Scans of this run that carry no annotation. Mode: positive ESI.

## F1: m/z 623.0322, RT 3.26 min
{199.1096, 99}
{204.0860, 159}
{413.9745, 151}
{415.9619, 123}
{475.9940, 159}
{477.9885, 229}
{540.0078, 575}
{558.0125, 193}
{623.0314, 1000}

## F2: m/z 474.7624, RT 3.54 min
{98.0544, 85}
{126.0544, 100}
{159.0882, 97}
{183.1123, 85}
{195.1095, 161}
{211.1421, 110}
{218.1357, 134}
{279.1322, 1000}
{280.1360, 149}
{460.2534, 158}

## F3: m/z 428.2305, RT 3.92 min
{133.0861, 208}
{144.0778, 233}
{166.0886, 238}
{177.1109, 191}
{188.1026, 202}
{210.1168, 213}
{232.1270, 176}
{417.2396, 172}
{417.7399, 190}
{428.2299, 1000}

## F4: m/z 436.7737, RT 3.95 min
{133.0856, 750}
{155.0989, 186}
{177.1116, 1000}
{188.1014, 195}
{199.1246, 409}
{221.1390, 699}
{243.1490, 226}
{265.1645, 169}
{428.2631, 183}
{435.2523, 312}

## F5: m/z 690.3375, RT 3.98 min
{116.0687, 60}
{203.0818, 64}
{213.1233, 1000}
{214.1256, 109}
{230.0830, 51}
{245.0946, 119}
{347.1226, 67}
{478.2180, 69}
{528.2820, 47}
{690.3383, 128}

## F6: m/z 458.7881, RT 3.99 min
{102.0666, 253}
{133.0857, 1000}
{155.0972, 336}
{166.0893, 242}
{177.1111, 924}
{199.1250, 243}
{210.1165, 263}
{221.1387, 727}
{243.1502, 286}
{450.2729, 242}

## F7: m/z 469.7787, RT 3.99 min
{133.0856, 877}
{144.0757, 344}
{177.1109, 976}
{199.1222, 317}
{221.1364, 399}
{254.1426, 524}
{458.7892, 709}
{461.2655, 1000}
{461.7650, 305}
{469.7785, 304}

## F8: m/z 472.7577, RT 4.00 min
{120.0811, 56}
{133.0851, 51}
{177.1131, 50}
{219.1487, 40}
{229.1553, 1000}
{230.1558, 59}
{247.1454, 42}
{472.7568, 49}

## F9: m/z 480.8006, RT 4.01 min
{102.0677, 270}
{133.0849, 1000}
{166.0894, 362}
{177.1116, 952}
{188.1030, 414}
{199.1258, 610}
{221.1381, 800}
{243.1512, 488}
{265.1635, 399}
{472.2845, 428}

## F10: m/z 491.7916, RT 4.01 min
{133.0850, 1000}
{177.1113, 753}
{188.1021, 348}
{210.1156, 411}
{221.1370, 381}
{254.1412, 581}
{480.8001, 661}
{483.2770, 691}
{483.7788, 338}
{491.7857, 482}

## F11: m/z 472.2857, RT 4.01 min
{102.0676, 67}
{120.0804, 67}
{133.0854, 300}
{155.0995, 135}
{177.1116, 353}
{199.1248, 129}
{219.1489, 59}
{221.1371, 250}
{229.1545, 1000}
{243.1476, 80}

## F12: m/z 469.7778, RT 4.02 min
{124.0798, 157}
{133.0855, 1000}
{146.0940, 136}
{155.0971, 291}
{177.1114, 924}
{199.1240, 337}
{221.1372, 372}
{243.1503, 143}
{265.1615, 143}
{458.7882, 109}

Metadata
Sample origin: Homo sapiens
Instrument: maXis
Study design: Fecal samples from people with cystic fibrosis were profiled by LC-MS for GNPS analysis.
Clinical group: cystic fibrosis
Material: feces
Dataset: CF Fecal study
MassIVE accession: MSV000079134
